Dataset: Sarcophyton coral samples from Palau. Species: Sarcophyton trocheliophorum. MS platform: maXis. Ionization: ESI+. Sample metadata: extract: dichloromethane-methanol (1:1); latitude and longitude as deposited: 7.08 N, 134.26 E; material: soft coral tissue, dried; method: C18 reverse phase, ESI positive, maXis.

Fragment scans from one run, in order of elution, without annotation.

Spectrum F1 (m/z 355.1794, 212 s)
355.1791 ; intensité 1000
105.0427 ; intensité 13
337.1703 ; intensité 11
327.1521 ; intensité 9
177.0726 ; intensité 9
119.0610 ; intensité 9
143.0634 ; intensité 9
133.0775 ; intensité 8
107.0593 ; intensité 7
353.1653 ; intensité 7
163.0536 ; intensité 7
173.0749 ; intensité 7
173.1117 ; intensité 7
157.0776 ; intensité 7
171.0959 ; intensité 6
135.0577 ; intensité 6
147.0948 ; intensité 6
91.0265 ; intensité 6

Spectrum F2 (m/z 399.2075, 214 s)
399.2074 ; intensité 1000
339.1840 ; intensité 609
340.1882 ; intensité 101
159.0953 ; intensité 61
173.1116 ; intensité 44
345.1676 ; intensité 43
341.1900 ; intensité 43
357.1914 ; intensité 39
327.1565 ; intensité 31
135.0913 ; intensité 31
397.1886 ; intensité 31
145.0807 ; intensité 28
357.1556 ; intensité 28
107.0591 ; intensité 27
95.0579 ; intensité 25
315.1838 ; intensité 25
355.1777 ; intensité 25
135.0544 ; intensité 22

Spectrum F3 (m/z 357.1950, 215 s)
357.1952 ; intensité 1000
355.1789 ; intensité 458
339.1862 ; intensité 52
173.0754 ; intensité 28
105.0428 ; intensité 27
341.1611 ; intensité 23
169.0823 ; intensité 23
187.0923 ; intensité 22
257.1393 ; intensité 20
273.1316 ; intensité 19
229.1071 ; intensité 17
189.0689 ; intensité 17
175.0536 ; intensité 16
161.0349 ; intensité 16
157.0786 ; intensité 15
244.1294 ; intensité 15
149.0371 ; intensité 14
81.0408 ; intensité 14

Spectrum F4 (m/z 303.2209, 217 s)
107.0594 ; intensité 1000
133.0773 ; intensité 951
145.0791 ; intensité 912
119.0610 ; intensité 866
159.0952 ; intensité 839
105.0435 ; intensité 761
157.0803 ; intensité 720
147.0943 ; intensité 683
121.0770 ; intensité 672
131.0618 ; intensité 646
93.0420 ; intensité 608
163.0912 ; intensité 579
149.0743 ; intensité 505
303.2198 ; intensité 483
135.0931 ; intensité 475
175.0924 ; intensité 471
171.0967 ; intensité 454
161.1117 ; intensité 449

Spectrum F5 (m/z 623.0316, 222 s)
623.0315 ; intensité 1000
540.0037 ; intensité 833
477.9850 ; intensité 294
558.0143 ; intensité 260
475.9895 ; intensité 189
393.9632 ; intensité 172
455.9833 ; intensité 144
413.9710 ; intensité 128
415.9666 ; intensité 106
541.0058 ; intensité 83
331.9438 ; intensité 62
351.9511 ; intensité 61
289.9319 ; intensité 57
457.9791 ; intensité 40

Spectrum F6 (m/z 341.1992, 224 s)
341.1994 ; intensité 1000
339.1832 ; intensité 130
119.0596 ; intensité 84
197.0827 ; intensité 77
145.0775 ; intensité 69
285.2106 ; intensité 57
169.0828 ; intensité 52
107.0585 ; intensité 51
188.0760 ; intensité 51
81.0386 ; intensité 46
159.0935 ; intensité 45
157.0793 ; intensité 45
240.2177 ; intensité 42
109.0746 ; intensité 38
173.1124 ; intensité 36
142.0527 ; intensité 36
161.0764 ; intensité 35
147.0951 ; intensité 35

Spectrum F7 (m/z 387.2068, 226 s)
285.1704 ; intensité 1000
387.2067 ; intensité 777
124.9963 ; intensité 370
286.1740 ; intensité 179
188.0257 ; intensité 31
325.1355 ; intensité 28

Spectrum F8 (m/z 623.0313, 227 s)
623.0311 ; intensité 1000
540.0038 ; intensité 776
477.9855 ; intensité 291
558.0145 ; intensité 256
393.9644 ; intensité 176
455.9833 ; intensité 173
475.9897 ; intensité 154
415.9654 ; intensité 112
413.9714 ; intensité 97
331.9436 ; intensité 96
541.0072 ; intensité 91
351.9518 ; intensité 49
457.9785 ; intensité 45
289.9321 ; intensité 45
353.9466 ; intensité 38
269.9254 ; intensité 37

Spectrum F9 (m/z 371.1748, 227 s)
325.1302 ; intensité 1000
339.1469 ; intensité 238
326.1343 ; intensité 155
188.0251 ; intensité 97
311.1509 ; intensité 86
340.1503 ; intensité 39
371.1756 ; intensité 30
227.0882 ; intensité 28
203.1256 ; intensité 24
327.1389 ; intensité 24
353.1617 ; intensité 23
255.0856 ; intensité 21

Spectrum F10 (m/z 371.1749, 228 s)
325.1307 ; intensité 1000
339.1471 ; intensité 234
326.1338 ; intensité 151
188.0255 ; intensité 97
311.1503 ; intensité 81
340.1508 ; intensité 39
327.1371 ; intensité 27
227.0884 ; intensité 26
371.1739 ; intensité 25
313.1295 ; intensité 25
203.1267 ; intensité 24
255.0863 ; intensité 24

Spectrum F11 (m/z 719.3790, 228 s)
371.1748 ; intensité 1000
325.1310 ; intensité 536
372.1783 ; intensité 240
326.1342 ; intensité 110
353.1638 ; intensité 98
311.1509 ; intensité 90
339.1475 ; intensité 79
373.1866 ; intensité 77
188.0255 ; intensité 54
369.1938 ; intensité 42
227.0881 ; intensité 30
354.1698 ; intensité 30
369.1602 ; intensité 21
355.1765 ; intensité 21

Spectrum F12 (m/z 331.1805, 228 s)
227.1272 ; intensité 1000
213.1101 ; intensité 973
313.1697 ; intensité 934
209.1152 ; intensité 813
255.1236 ; intensité 783
177.0717 ; intensité 709
157.0796 ; intensité 698
133.0779 ; intensité 606
183.0979 ; intensité 566
143.0623 ; intensité 558
119.0601 ; intensité 524
171.0964 ; intensité 518
145.0783 ; intensité 515
185.1141 ; intensité 515
173.0759 ; intensité 504
169.0802 ; intensité 500
161.0749 ; intensité 486
187.0930 ; intensité 484

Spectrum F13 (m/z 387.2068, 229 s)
285.1701 ; intensité 1000
387.2069 ; intensité 952
188.0256 ; intensité 467
325.1295 ; intensité 389
208.1526 ; intensité 196
124.9952 ; intensité 169
286.1734 ; intensité 157
227.0882 ; intensité 134
358.1902 ; intensité 92
326.1319 ; intensité 89
161.0745 ; intensité 88
203.1266 ; intensité 84
135.0576 ; intensité 78
119.0606 ; intensité 78
163.0538 ; intensité 75
166.1391 ; intensité 74
145.0790 ; intensité 65
189.0299 ; intensité 63

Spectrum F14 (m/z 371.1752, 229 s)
325.1311 ; intensité 1000
339.1475 ; intensité 252
326.1331 ; intensité 169
188.0267 ; intensité 152
311.1504 ; intensité 101
371.1751 ; intensité 97
353.1658 ; intensité 47
340.1499 ; intensité 44
227.0884 ; intensité 41
313.1317 ; intensité 32
203.1235 ; intensité 31
369.1963 ; intensité 31
255.0864 ; intensité 24
199.0547 ; intensité 23
327.1348 ; intensité 21

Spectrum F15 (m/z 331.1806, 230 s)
177.0724 ; intensité 1000
157.0795 ; intensité 914
171.0970 ; intensité 795
119.0601 ; intensité 788
145.0786 ; intensité 748
159.0952 ; intensité 743
133.0774 ; intensité 737
135.0572 ; intensité 709
183.0965 ; intensité 659
105.0437 ; intensité 654
131.0614 ; intensité 648
175.0928 ; intensité 584
227.1267 ; intensité 579
161.0755 ; intensité 567
163.0536 ; intensité 542
173.0755 ; intensité 527
107.0582 ; intensité 520
93.0411 ; intensité 514

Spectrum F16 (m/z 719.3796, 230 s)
387.2073 ; intensité 1000
357.1946 ; intensité 979
355.1799 ; intensité 458
371.1752 ; intensité 301
388.2091 ; intensité 250
358.1985 ; intensité 211
285.1684 ; intensité 177
373.2248 ; intensité 156
325.1325 ; intensité 118
356.1833 ; intensité 116
373.1879 ; intensité 96
372.1787 ; intensité 85
353.1624 ; intensité 79
359.2087 ; intensité 60
369.1567 ; intensité 50
369.1963 ; intensité 45
385.1887 ; intensité 39
389.2152 ; intensité 38

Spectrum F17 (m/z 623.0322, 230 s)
623.0318 ; intensité 1000
540.0037 ; intensité 786
477.9850 ; intensité 284
558.0157 ; intensité 255
393.9631 ; intensité 181
475.9900 ; intensité 162
455.9830 ; intensité 140
415.9671 ; intensité 90
413.9714 ; intensité 85
541.0069 ; intensité 82
331.9453 ; intensité 81
351.9508 ; intensité 59
457.9787 ; intensité 49
289.9299 ; intensité 39
478.9875 ; intensité 39

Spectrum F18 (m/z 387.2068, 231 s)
387.2061 ; intensité 1000
285.1702 ; intensité 979
124.9969 ; intensité 314
286.1726 ; intensité 133
385.1920 ; intensité 44
327.1854 ; intensité 33
109.0745 ; intensité 29
325.1312 ; intensité 20
188.0273 ; intensité 20

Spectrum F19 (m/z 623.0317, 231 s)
623.0318 ; intensité 1000
540.0037 ; intensité 840
477.9860 ; intensité 316
558.0148 ; intensité 230
393.9635 ; intensité 162
475.9890 ; intensité 151
455.9831 ; intensité 142
415.9669 ; intensité 96
541.0076 ; intensité 95
413.9701 ; intensité 94
331.9448 ; intensité 73
351.9511 ; intensité 65
289.9312 ; intensité 56
457.9803 ; intensité 45

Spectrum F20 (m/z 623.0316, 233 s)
623.0327 ; intensité 1000
540.0043 ; intensité 794
477.9865 ; intensité 285
558.0146 ; intensité 232
475.9890 ; intensité 175
393.9630 ; intensité 158
455.9820 ; intensité 142
415.9660 ; intensité 105
541.0079 ; intensité 100
413.9706 ; intensité 90
331.9431 ; intensité 84
351.9519 ; intensité 59
457.9774 ; intensité 48
289.9322 ; intensité 44

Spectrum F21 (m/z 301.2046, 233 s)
145.0784 ; intensité 1000
131.0619 ; intensité 955
159.0957 ; intensité 887
157.0799 ; intensité 853
133.0773 ; intensité 847
119.0607 ; intensité 711
185.1135 ; intensité 670
171.0962 ; intensité 657
107.0586 ; intensité 645
105.0433 ; intensité 636
143.0629 ; intensité 606
183.0977 ; intensité 591
199.1304 ; intensité 564
147.0939 ; intensité 518
121.0761 ; intensité 508
173.1127 ; intensité 499
225.1476 ; intensité 490
169.0813 ; intensité 488

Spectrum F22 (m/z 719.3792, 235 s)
371.1746 ; intensité 1000
325.1306 ; intensité 515
341.2001 ; intensité 451
373.1889 ; intensité 301
387.2077 ; intensité 286
372.1778 ; intensité 231
353.1643 ; intensité 225
355.1766 ; intensité 224
357.1956 ; intensité 192
399.2093 ; intensité 182
403.1735 ; intensité 181
401.2197 ; intensité 158
369.1597 ; intensité 142
373.2248 ; intensité 121
311.1500 ; intensité 111
389.1828 ; intensité 109
385.1906 ; intensité 106
339.1859 ; intensité 101

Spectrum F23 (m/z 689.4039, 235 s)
371.1747 ; intensité 1000
341.1975 ; intensité 898
357.1951 ; intensité 708
325.1313 ; intensité 520
355.1788 ; intensité 515
373.1917 ; intensité 369
353.1648 ; intensité 241
342.2021 ; intensité 230
343.2135 ; intensité 182
358.2002 ; intensité 175
372.1767 ; intensité 162
373.2233 ; intensité 156
375.2429 ; intensité 145
339.1811 ; intensité 140
326.1367 ; intensité 116
356.1823 ; intensité 111
311.1505 ; intensité 102
359.2084 ; intensité 102

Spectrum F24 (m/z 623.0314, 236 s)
623.0320 ; intensité 1000
540.0037 ; intensité 777
477.9844 ; intensité 295
558.0152 ; intensité 244
475.9894 ; intensité 170
455.9829 ; intensité 141
393.9633 ; intensité 137
413.9702 ; intensité 106
415.9672 ; intensité 106
541.0053 ; intensité 80
331.9441 ; intensité 72
351.9496 ; intensité 61
457.9805 ; intensité 48
289.9333 ; intensité 48

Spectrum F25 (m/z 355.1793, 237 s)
355.1795 ; intensité 1000
353.1584 ; intensité 46
145.0788 ; intensité 45
339.1824 ; intensité 43
119.0610 ; intensité 41
199.1290 ; intensité 34
95.0597 ; intensité 34
157.0804 ; intensité 32
183.0963 ; intensité 30
159.0588 ; intensité 29
107.0572 ; intensité 28
153.0699 ; intensité 28
241.1421 ; intensité 27
193.0323 ; intensité 27
215.0872 ; intensité 27
143.0621 ; intensité 27
169.0831 ; intensité 26
133.0780 ; intensité 26

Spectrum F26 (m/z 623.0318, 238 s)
623.0320 ; intensité 1000
540.0035 ; intensité 753
477.9851 ; intensité 285
558.0150 ; intensité 259
475.9889 ; intensité 150
393.9635 ; intensité 130
455.9831 ; intensité 125
415.9673 ; intensité 101
331.9456 ; intensité 97
541.0074 ; intensité 82
413.9703 ; intensité 75
351.9508 ; intensité 62
457.9791 ; intensité 49
289.9331 ; intensité 41

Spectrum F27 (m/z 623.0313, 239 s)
623.0316 ; intensité 1000
540.0038 ; intensité 823
477.9856 ; intensité 307
558.0157 ; intensité 275
475.9904 ; intensité 180
393.9638 ; intensité 170
455.9831 ; intensité 160
413.9711 ; intensité 120
415.9673 ; intensité 103
331.9435 ; intensité 89
541.0082 ; intensité 82
351.9524 ; intensité 65
289.9303 ; intensité 55
457.9779 ; intensité 52
269.9244 ; intensité 40
290.9177 ; intensité 36

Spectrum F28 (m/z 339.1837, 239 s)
339.1841 ; intensité 1000
93.0436 ; intensité 162
131.0607 ; intensité 140
159.0960 ; intensité 134
157.0813 ; intensité 107
91.0270 ; intensité 100
143.0655 ; intensité 100
173.1161 ; intensité 94
211.0497 ; intensité 87
168.0748 ; intensité 86
108.0622 ; intensité 81
107.0585 ; intensité 78
119.0633 ; intensité 77
145.0756 ; intensité 77
147.0571 ; intensité 74
150.9852 ; intensité 70
163.0539 ; intensité 67
175.1245 ; intensité 67

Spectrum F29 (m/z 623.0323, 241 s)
623.0318 ; intensité 1000
540.0051 ; intensité 886
477.9853 ; intensité 326
558.0164 ; intensité 269
475.9898 ; intensité 171
393.9642 ; intensité 166
455.9828 ; intensité 164
413.9706 ; intensité 128
415.9681 ; intensité 118
541.0074 ; intensité 112
331.9441 ; intensité 93
351.9521 ; intensité 68
289.9311 ; intensité 60
457.9777 ; intensité 49
353.9481 ; intensité 43
290.9142 ; intensité 38

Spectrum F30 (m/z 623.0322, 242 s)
623.0316 ; intensité 1000
540.0048 ; intensité 831
477.9851 ; intensité 264
558.0155 ; intensité 220
393.9641 ; intensité 170
475.9903 ; intensité 168
455.9828 ; intensité 140
415.9678 ; intensité 118
413.9699 ; intensité 93
331.9453 ; intensité 91
541.0051 ; intensité 85
457.9786 ; intensité 59
351.9522 ; intensité 55
289.9327 ; intensité 47
478.9851 ; intensité 40

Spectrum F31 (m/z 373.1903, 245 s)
197.1136 ; intensité 1000
209.1138 ; intensité 863
171.0968 ; intensité 832
302.1765 ; intensité 767
105.0425 ; intensité 712
373.1905 ; intensité 702
169.0805 ; intensité 642
143.0632 ; intensité 628
225.1111 ; intensité 623
119.0607 ; intensité 595
159.0967 ; intensité 590
182.0899 ; intensité 583
157.0807 ; intensité 568
131.0610 ; intensité 530
183.0978 ; intensité 526
293.1743 ; intensité 521
371.1755 ; intensité 511
292.1916 ; intensité 499

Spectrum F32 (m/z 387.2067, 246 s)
387.2062 ; intensité 1000
285.1704 ; intensité 451
124.9967 ; intensité 161
286.1739 ; intensité 48
327.1856 ; intensité 19
355.1788 ; intensité 16
385.1928 ; intensité 13
359.1846 ; intensité 13
287.1776 ; intensité 12
145.0793 ; intensité 11
385.2217 ; intensité 11
357.1649 ; intensité 11
157.0778 ; intensité 10
125.9986 ; intensité 10
105.0444 ; intensité 9

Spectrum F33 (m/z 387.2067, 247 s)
387.2068 ; intensité 1000
285.1701 ; intensité 453
124.9961 ; intensité 186
286.1723 ; intensité 59
385.1904 ; intensité 31
359.1813 ; intensité 24
385.2245 ; intensité 21
327.1873 ; intensité 19
287.1737 ; intensité 16
341.1651 ; intensité 15
355.1811 ; intensité 15
145.0794 ; intensité 13
203.0884 ; intensité 13
95.0590 ; intensité 13
121.0760 ; intensité 13
119.0625 ; intensité 12
157.0795 ; intensité 12
195.0947 ; intensité 11

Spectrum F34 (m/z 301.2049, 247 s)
107.0587 ; intensité 1000
145.0782 ; intensité 979
175.0923 ; intensité 877
119.0605 ; intensité 854
159.0952 ; intensité 847
133.0778 ; intensité 837
131.0615 ; intensité 827
121.0755 ; intensité 813
105.0432 ; intensité 802
157.0799 ; intensité 800
143.0628 ; intensité 793
147.0940 ; intensité 746
171.0964 ; intensité 714
173.1124 ; intensité 698
149.0741 ; intensité 689
301.2050 ; intensité 639
283.1935 ; intensité 606
93.0416 ; intensité 605

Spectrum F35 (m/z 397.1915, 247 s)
337.1665 ; intensité 1000
397.1916 ; intensité 762
338.1686 ; intensité 483
355.1830 ; intensité 479
107.0586 ; intensité 343
339.1888 ; intensité 308
359.2105 ; intensité 302
173.1126 ; intensité 287
209.1177 ; intensité 281
395.1903 ; intensité 276
119.0605 ; intensité 266
357.1948 ; intensité 262
159.0595 ; intensité 229
171.0978 ; intensité 226
145.0784 ; intensité 220
187.0941 ; intensité 214
359.1773 ; intensité 197
143.0629 ; intensité 191

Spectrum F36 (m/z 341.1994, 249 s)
341.1984 ; intensité 1000
149.0743 ; intensité 157
339.1857 ; intensité 151
145.0791 ; intensité 131
107.0604 ; intensité 127
215.1263 ; intensité 123
133.0767 ; intensité 115
135.0570 ; intensité 112
119.0613 ; intensité 105
105.0425 ; intensité 98
159.0954 ; intensité 97
189.1089 ; intensité 96
161.1126 ; intensité 90
109.0386 ; intensité 88
157.0810 ; intensité 85
161.0784 ; intensité 85
175.0935 ; intensité 85
121.0779 ; intensité 83

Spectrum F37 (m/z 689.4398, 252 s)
341.1992 ; intensité 1000
342.2033 ; intensité 244
371.2116 ; intensité 206
375.1768 ; intensité 65
343.2129 ; intensité 51
372.2127 ; intensité 46
359.2117 ; intensité 37
355.1787 ; intensité 30
369.1959 ; intensité 29
373.1891 ; intensité 29
345.2326 ; intensité 27
357.1665 ; intensité 24
339.1837 ; intensité 23

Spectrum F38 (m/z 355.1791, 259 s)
355.1794 ; intensité 1000
213.0730 ; intensité 22
309.1324 ; intensité 18
107.0580 ; intensité 18
199.0518 ; intensité 15
134.0112 ; intensité 14
256.0925 ; intensité 14
353.1670 ; intensité 13
157.0765 ; intensité 13
159.0943 ; intensité 12
337.1660 ; intensité 12
145.0757 ; intensité 10
353.2018 ; intensité 10
144.0638 ; intensité 10
133.0765 ; intensité 10
105.0460 ; intensité 9
129.0473 ; intensité 9
173.1145 ; intensité 9

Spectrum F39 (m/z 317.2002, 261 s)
145.0785 ; intensité 1000
119.0599 ; intensité 924
133.0772 ; intensité 818
131.0616 ; intensité 816
105.0431 ; intensité 810
171.0965 ; intensité 797
163.0537 ; intensité 786
143.0633 ; intensité 765
157.0799 ; intensité 740
107.0590 ; intensité 734
135.0569 ; intensité 722
177.0718 ; intensité 698
183.0975 ; intensité 696
147.0579 ; intensité 630
149.0736 ; intensité 608
159.0955 ; intensité 606
93.0419 ; intensité 597
161.0753 ; intensité 584

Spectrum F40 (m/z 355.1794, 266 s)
355.1786 ; intensité 1000
327.1817 ; intensité 169
255.1215 ; intensité 67
147.0934 ; intensité 47
131.0612 ; intensité 47
95.0575 ; intensité 44
169.0802 ; intensité 37
171.0974 ; intensité 34
199.0962 ; intensité 34
337.1744 ; intensité 31
110.9477 ; intensité 31
93.0427 ; intensité 30
157.0803 ; intensité 30
223.1333 ; intensité 27
339.1883 ; intensité 27
107.0580 ; intensité 26
353.1732 ; intensité 25
117.0426 ; intensité 25

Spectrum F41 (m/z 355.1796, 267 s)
355.1795 ; intensité 1000
327.1853 ; intensité 123
145.0788 ; intensité 82
129.0449 ; intensité 71
109.0769 ; intensité 69
81.0406 ; intensité 66
353.1624 ; intensité 58
255.1229 ; intensité 56
189.0764 ; intensité 49
223.0916 ; intensité 49
213.1080 ; intensité 47
175.0957 ; intensité 47
179.0658 ; intensité 45
257.1389 ; intensité 44
146.0852 ; intensité 43
157.0810 ; intensité 42
297.1709 ; intensité 42
239.0920 ; intensité 41

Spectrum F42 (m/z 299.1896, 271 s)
105.0432 ; intensité 1000
145.0790 ; intensité 962
119.0606 ; intensité 950
131.0620 ; intensité 791
143.0630 ; intensité 741
281.1786 ; intensité 737
299.1878 ; intensité 731
161.0754 ; intensité 656
159.0962 ; intensité 604
133.0770 ; intensité 597
149.0734 ; intensité 583
183.0966 ; intensité 572
197.1146 ; intensité 545
157.0805 ; intensité 539
171.0961 ; intensité 538
175.0920 ; intensité 535
147.0942 ; intensité 532
93.0420 ; intensité 510

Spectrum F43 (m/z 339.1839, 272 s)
339.1832 ; intensité 1000
143.0628 ; intensité 145
337.1666 ; intensité 138
119.0607 ; intensité 137
95.0596 ; intensité 119
175.0900 ; intensité 95
169.0819 ; intensité 92
121.0768 ; intensité 83
157.0776 ; intensité 82
131.0634 ; intensité 80
161.0738 ; intensité 70
147.0964 ; intensité 68
165.0024 ; intensité 66
179.0662 ; intensité 62
159.0637 ; intensité 61
145.0790 ; intensité 61
183.0984 ; intensité 58
105.0407 ; intensité 57

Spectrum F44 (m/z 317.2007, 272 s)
145.0786 ; intensité 1000
133.0778 ; intensité 934
105.0432 ; intensité 882
119.0602 ; intensité 869
147.0585 ; intensité 750
159.0959 ; intensité 703
131.0615 ; intensité 684
157.0799 ; intensité 680
107.0586 ; intensité 668
161.0744 ; intensité 621
147.0947 ; intensité 620
299.1891 ; intensité 613
143.0631 ; intensité 599
93.0419 ; intensité 578
177.0718 ; intensité 561
173.1126 ; intensité 546
121.0758 ; intensité 536
169.0804 ; intensité 497

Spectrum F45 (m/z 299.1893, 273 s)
143.0621 ; intensité 1000
105.0434 ; intensité 961
145.0787 ; intensité 944
133.0783 ; intensité 927
157.0795 ; intensité 923
183.0972 ; intensité 903
281.1770 ; intensité 854
171.0969 ; intensité 834
119.0604 ; intensité 771
159.0955 ; intensité 738
161.0757 ; intensité 725
175.0915 ; intensité 709
147.0574 ; intensité 689
149.0745 ; intensité 614
131.0619 ; intensité 611
173.1122 ; intensité 601
197.1143 ; intensité 570
107.0587 ; intensité 568

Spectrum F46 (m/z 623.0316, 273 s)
623.0322 ; intensité 1000
540.0040 ; intensité 794
477.9858 ; intensité 292
558.0144 ; intensité 269
393.9638 ; intensité 179
475.9886 ; intensité 175
455.9835 ; intensité 163
415.9658 ; intensité 114
413.9717 ; intensité 111
331.9439 ; intensité 85
541.0087 ; intensité 84
351.9519 ; intensité 53
289.9303 ; intensité 48
457.9787 ; intensité 43

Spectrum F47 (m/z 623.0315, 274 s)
623.0315 ; intensité 1000
540.0034 ; intensité 780
477.9836 ; intensité 285
558.0147 ; intensité 260
393.9643 ; intensité 186
475.9897 ; intensité 165
455.9825 ; intensité 161
413.9709 ; intensité 120
541.0069 ; intensité 108
415.9658 ; intensité 88
331.9441 ; intensité 81
351.9506 ; intensité 60
457.9803 ; intensité 48
289.9321 ; intensité 46

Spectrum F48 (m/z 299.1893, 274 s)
145.0784 ; intensité 1000
157.0801 ; intensité 974
175.0925 ; intensité 953
105.0432 ; intensité 924
133.0777 ; intensité 916
143.0624 ; intensité 910
107.0584 ; intensité 835
159.0954 ; intensité 812
161.0752 ; intensité 780
131.0619 ; intensité 776
119.0601 ; intensité 713
149.0751 ; intensité 622
147.0942 ; intensité 592
121.0761 ; intensité 585
183.0972 ; intensité 562
169.0802 ; intensité 553
211.1295 ; intensité 549
197.1126 ; intensité 541

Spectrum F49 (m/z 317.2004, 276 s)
145.0787 ; intensité 1000
119.0604 ; intensité 945
133.0774 ; intensité 938
177.0715 ; intensité 902
299.1888 ; intensité 845
147.0582 ; intensité 822
147.0945 ; intensité 769
105.0433 ; intensité 754
241.1436 ; intensité 747
131.0617 ; intensité 735
157.0797 ; intensité 731
159.0957 ; intensité 720
171.0966 ; intensité 714
281.1770 ; intensité 690
183.0975 ; intensité 684
253.1808 ; intensité 649
107.0591 ; intensité 607
173.0764 ; intensité 594

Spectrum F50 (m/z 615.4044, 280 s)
280.2512 ; intensité 1000
281.2542 ; intensité 232
298.2606 ; intensité 104
250.2366 ; intensité 58
281.1761 ; intensité 42
253.1805 ; intensité 42
299.1893 ; intensité 36
282.2576 ; intensité 27
262.2404 ; intensité 26
145.0800 ; intensité 24

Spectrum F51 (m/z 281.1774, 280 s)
281.1778 ; intensité 1000
239.1281 ; intensité 606
225.1118 ; intensité 573
183.0966 ; intensité 487
223.1326 ; intensité 414
169.0811 ; intensité 406
107.0587 ; intensité 398
143.0623 ; intensité 367
197.1134 ; intensité 358
145.0786 ; intensité 322
211.0941 ; intensité 314
175.0925 ; intensité 311
266.1531 ; intensité 305
238.1543 ; intensité 300
239.1630 ; intensité 292
251.1286 ; intensité 287
129.0454 ; intensité 276
263.1670 ; intensité 272

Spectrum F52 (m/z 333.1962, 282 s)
165.0704 ; intensité 1000
203.0893 ; intensité 328
149.0738 ; intensité 160
177.0716 ; intensité 131
189.0717 ; intensité 122
166.0740 ; intensité 104
137.0726 ; intensité 88
205.1042 ; intensité 70
109.0750 ; intensité 68
191.0876 ; intensité 59
175.0919 ; intensité 58
283.1570 ; intensité 57
301.1683 ; intensité 54
204.0930 ; intensité 51
119.0601 ; intensité 45
217.1049 ; intensité 41
107.0588 ; intensité 40
93.0424 ; intensité 37

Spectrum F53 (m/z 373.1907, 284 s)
373.1902 ; intensité 1000
371.2112 ; intensité 736
159.0952 ; intensité 66
157.0779 ; intensité 61
171.0946 ; intensité 59
159.0592 ; intensité 58
173.0745 ; intensité 54
105.0420 ; intensité 53
209.1132 ; intensité 52
145.0803 ; intensité 49
143.0617 ; intensité 44
155.0635 ; intensité 43
315.1821 ; intensité 43
185.1134 ; intensité 41
227.1333 ; intensité 39
297.1687 ; intensité 38
177.0725 ; intensité 36
149.0724 ; intensité 36

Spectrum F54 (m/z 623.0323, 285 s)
623.0318 ; intensité 1000
540.0043 ; intensité 780
477.9852 ; intensité 292
558.0159 ; intensité 245
475.9899 ; intensité 168
393.9651 ; intensité 149
455.9820 ; intensité 139
415.9666 ; intensité 100
413.9695 ; intensité 99
541.0056 ; intensité 84
331.9448 ; intensité 72
351.9504 ; intensité 54
289.9332 ; intensité 48
457.9776 ; intensité 41
373.9578 ; intensité 40
290.9163 ; intensité 36

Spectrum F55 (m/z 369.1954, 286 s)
369.1954 ; intensité 1000
341.1616 ; intensité 15
337.1670 ; intensité 9
177.0714 ; intensité 8
109.0751 ; intensité 7
297.1736 ; intensité 7
171.0971 ; intensité 6
313.1314 ; intensité 6
339.1487 ; intensité 5
143.0666 ; intensité 5
107.0590 ; intensité 5
145.0767 ; intensité 5
211.0982 ; intensité 5

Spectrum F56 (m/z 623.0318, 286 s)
623.0319 ; intensité 1000
540.0034 ; intensité 736
477.9846 ; intensité 254
558.0145 ; intensité 254
475.9896 ; intensité 165
393.9641 ; intensité 150
455.9832 ; intensité 135
415.9660 ; intensité 101
413.9709 ; intensité 85
331.9440 ; intensité 79
541.0090 ; intensité 71
351.9514 ; intensité 51
289.9316 ; intensité 44
290.9173 ; intensité 40
457.9788 ; intensité 37
478.9828 ; intensité 34

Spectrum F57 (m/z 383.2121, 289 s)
383.2118 ; intensité 1000
145.0785 ; intensité 271
119.0605 ; intensité 204
105.0433 ; intensité 191
323.1876 ; intensité 188
143.0628 ; intensité 161
159.0952 ; intensité 160
131.0618 ; intensité 157
147.0938 ; intensité 153
157.0794 ; intensité 148
133.0780 ; intensité 138
121.0769 ; intensité 136
107.0587 ; intensité 118
93.0416 ; intensité 118
149.0734 ; intensité 115
171.0961 ; intensité 111
147.0580 ; intensité 110
183.0983 ; intensité 100

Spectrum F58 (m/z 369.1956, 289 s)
369.1959 ; intensité 1000
133.0779 ; intensité 43
121.0743 ; intensité 41
105.0435 ; intensité 37
171.0952 ; intensité 35
91.0256 ; intensité 35
159.0954 ; intensité 34
107.0607 ; intensité 31
95.0602 ; intensité 25
285.1027 ; intensité 24
145.0781 ; intensité 23
147.0530 ; intensité 23
109.0756 ; intensité 22
185.1140 ; intensité 22
119.0597 ; intensité 19
256.2439 ; intensité 19
217.0985 ; intensité 18
197.0282 ; intensité 18

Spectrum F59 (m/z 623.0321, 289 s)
623.0321 ; intensité 1000
540.0042 ; intensité 813
477.9856 ; intensité 308
558.0148 ; intensité 232
475.9898 ; intensité 186
393.9638 ; intensité 180
455.9828 ; intensité 170
413.9713 ; intensité 111
415.9680 ; intensité 111
541.0059 ; intensité 88
331.9439 ; intensité 80
351.9528 ; intensité 63
457.9803 ; intensité 46
289.9330 ; intensité 43
353.9467 ; intensité 40
478.9810 ; intensité 39

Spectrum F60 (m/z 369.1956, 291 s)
369.1960 ; intensité 1000
119.0598 ; intensité 21
161.0735 ; intensité 16
105.0430 ; intensité 15
367.1811 ; intensité 13
155.0632 ; intensité 12
337.1676 ; intensité 11
159.0952 ; intensité 11
325.1607 ; intensité 10
133.0777 ; intensité 10
299.1411 ; intensité 9
357.1647 ; intensité 9
131.0598 ; intensité 9
145.0801 ; intensité 9
106.0479 ; intensité 9
135.0933 ; intensité 8
183.1015 ; intensité 8
323.1565 ; intensité 8

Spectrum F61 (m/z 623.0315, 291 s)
623.0322 ; intensité 1000
540.0045 ; intensité 792
477.9852 ; intensité 291
558.0165 ; intensité 252
393.9645 ; intensité 168
475.9899 ; intensité 156
455.9823 ; intensité 151
415.9655 ; intensité 109
541.0059 ; intensité 90
413.9700 ; intensité 85
331.9444 ; intensité 73
351.9516 ; intensité 63
289.9316 ; intensité 53
457.9809 ; intensité 38
291.9274 ; intensité 36
395.9591 ; intensité 36

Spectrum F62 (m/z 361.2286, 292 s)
175.0926 ; intensité 1000
105.0430 ; intensité 946
145.0784 ; intensité 897
157.0793 ; intensité 856
133.0769 ; intensité 816
159.0961 ; intensité 736
109.0379 ; intensité 730
131.0621 ; intensité 709
143.0635 ; intensité 689
147.0941 ; intensité 680
107.0593 ; intensité 673
169.0813 ; intensité 620
119.0600 ; intensité 609
161.0747 ; intensité 583
147.0591 ; intensité 580
149.0746 ; intensité 520
209.1159 ; intensité 512
171.0976 ; intensité 490

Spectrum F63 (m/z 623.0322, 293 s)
623.0316 ; intensité 1000
540.0035 ; intensité 792
477.9864 ; intensité 298
558.0142 ; intensité 251
393.9638 ; intensité 165
475.9904 ; intensité 155
455.9833 ; intensité 141
413.9717 ; intensité 122
415.9660 ; intensité 99
331.9436 ; intensité 97
541.0071 ; intensité 96
351.9506 ; intensité 67
289.9318 ; intensité 44
457.9796 ; intensité 41

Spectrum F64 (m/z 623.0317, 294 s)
623.0316 ; intensité 1000
540.0038 ; intensité 783
477.9853 ; intensité 291
558.0160 ; intensité 270
455.9825 ; intensité 175
393.9643 ; intensité 170
475.9907 ; intensité 166
413.9702 ; intensité 106
415.9645 ; intensité 104
541.0057 ; intensité 95
331.9444 ; intensité 93
351.9504 ; intensité 67
457.9783 ; intensité 53
289.9333 ; intensité 50
353.9490 ; intensité 41
269.9243 ; intensité 37
290.9149 ; intensité 37

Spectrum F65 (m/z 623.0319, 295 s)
623.0320 ; intensité 1000
540.0036 ; intensité 840
477.9850 ; intensité 316
558.0150 ; intensité 244
475.9911 ; intensité 184
393.9635 ; intensité 177
455.9825 ; intensité 149
413.9701 ; intensité 116
415.9660 ; intensité 108
331.9441 ; intensité 83
541.0061 ; intensité 79
351.9503 ; intensité 73
289.9311 ; intensité 53
457.9787 ; intensité 40

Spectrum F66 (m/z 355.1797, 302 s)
355.1794 ; intensité 1000
339.1780 ; intensité 45
93.0420 ; intensité 41
145.0783 ; intensité 38
159.0941 ; intensité 32
119.0608 ; intensité 31
105.0437 ; intensité 30
91.0271 ; intensité 28
117.0445 ; intensité 28
107.0586 ; intensité 27
161.1106 ; intensité 24
187.1310 ; intensité 22
183.0969 ; intensité 20
329.1730 ; intensité 19
125.0717 ; intensité 19
79.0234 ; intensité 18
104.0826 ; intensité 18
185.1177 ; intensité 18

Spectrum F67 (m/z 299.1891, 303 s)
119.0611 ; intensité 1000
105.0432 ; intensité 883
145.0786 ; intensité 762
157.0801 ; intensité 722
143.0629 ; intensité 586
159.0953 ; intensité 537
185.1133 ; intensité 534
183.0972 ; intensité 523
177.0717 ; intensité 485
133.0776 ; intensité 483
171.0968 ; intensité 472
121.0767 ; intensité 468
175.0915 ; intensité 455
107.0591 ; intensité 453
131.0616 ; intensité 444
169.0810 ; intensité 437
173.1129 ; intensité 433
93.0416 ; intensité 426

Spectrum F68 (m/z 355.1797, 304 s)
355.1790 ; intensité 1000
119.0604 ; intensité 194
145.0791 ; intensité 180
175.0934 ; intensité 178
133.0778 ; intensité 150
105.0425 ; intensité 141
159.0956 ; intensité 111
147.0592 ; intensité 96
131.0612 ; intensité 94
177.0718 ; intensité 92
239.1267 ; intensité 92
173.0746 ; intensité 90
339.1826 ; intensité 89
299.1874 ; intensité 84
93.0424 ; intensité 81
211.1322 ; intensité 81
179.0845 ; intensité 80
157.0792 ; intensité 79

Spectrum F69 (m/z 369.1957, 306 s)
369.1962 ; intensité 1000
133.0760 ; intensité 147
185.1118 ; intensité 93
145.0802 ; intensité 87
327.1841 ; intensité 75
367.1961 ; intensité 72
84.9988 ; intensité 72
193.0355 ; intensité 72
95.0572 ; intensité 70
165.0723 ; intensité 69
93.0429 ; intensité 66
195.0493 ; intensité 63
105.0400 ; intensité 62
147.0926 ; intensité 59
185.0748 ; intensité 58
149.1098 ; intensité 58
220.0095 ; intensité 58
177.0690 ; intensité 55

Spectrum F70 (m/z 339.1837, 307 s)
337.1672 ; intensité 1000
339.1812 ; intensité 587
173.1138 ; intensité 88
121.0745 ; intensité 76
119.0601 ; intensité 70
143.0622 ; intensité 68
145.0770 ; intensité 65
159.0975 ; intensité 63
157.0798 ; intensité 56
135.0939 ; intensité 55
123.0927 ; intensité 47
151.0907 ; intensité 47
178.8721 ; intensité 44
321.1785 ; intensité 42
227.0503 ; intensité 41
323.1945 ; intensité 41
123.0552 ; intensité 40
158.0800 ; intensité 40

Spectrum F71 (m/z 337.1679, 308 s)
337.1680 ; intensité 1000
91.0246 ; intensité 32
105.0431 ; intensité 31
145.0766 ; intensité 27
131.0606 ; intensité 26
133.0764 ; intensité 21
109.0742 ; intensité 21
121.0735 ; intensité 20
95.0198 ; intensité 19
183.0982 ; intensité 19
159.0954 ; intensité 18
175.0939 ; intensité 17
143.0636 ; intensité 17
139.0508 ; intensité 15
149.1097 ; intensité 15
107.0226 ; intensité 15
109.0383 ; intensité 14
123.0562 ; intensité 14

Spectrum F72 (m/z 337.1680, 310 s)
337.1681 ; intensité 1000
159.0957 ; intensité 138
109.0764 ; intensité 120
143.0637 ; intensité 118
91.0256 ; intensité 104
93.0419 ; intensité 99
95.0562 ; intensité 98
187.0928 ; intensité 95
147.0957 ; intensité 92
151.0524 ; intensité 85
121.0781 ; intensité 84
135.0573 ; intensité 82
133.0791 ; intensité 78
171.0976 ; intensité 78
107.0603 ; intensité 76
147.0582 ; intensité 76
135.0954 ; intensité 70
131.0629 ; intensité 70

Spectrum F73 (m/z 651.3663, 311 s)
337.1682 ; intensité 1000
341.1997 ; intensité 489
339.1825 ; intensité 218
338.1688 ; intensité 166
355.1832 ; intensité 94
330.2899 ; intensité 65
312.2790 ; intensité 45
649.3656 ; intensité 44
331.2937 ; intensité 43
342.1988 ; intensité 43
323.1870 ; intensité 37
340.1880 ; intensité 35
357.1956 ; intensité 30
300.2804 ; intensité 28
135.0578 ; intensité 27
515.2007 ; intensité 26
314.2041 ; intensité 26
311.1314 ; intensité 25

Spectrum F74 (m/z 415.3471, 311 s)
115.0608 ; intensité 1000
116.0450 ; intensité 410
70.0336 ; intensité 249
380.3110 ; intensité 99
379.3254 ; intensité 85
133.0734 ; intensité 85
398.3218 ; intensité 77
141.0437 ; intensité 74
158.0602 ; intensité 65
116.0637 ; intensité 64
397.3354 ; intensité 61
361.3116 ; intensité 53
97.0482 ; intensité 52
113.0451 ; intensité 46
415.3489 ; intensité 32
117.0489 ; intensité 28
159.0556 ; intensité 27
265.2402 ; intensité 24
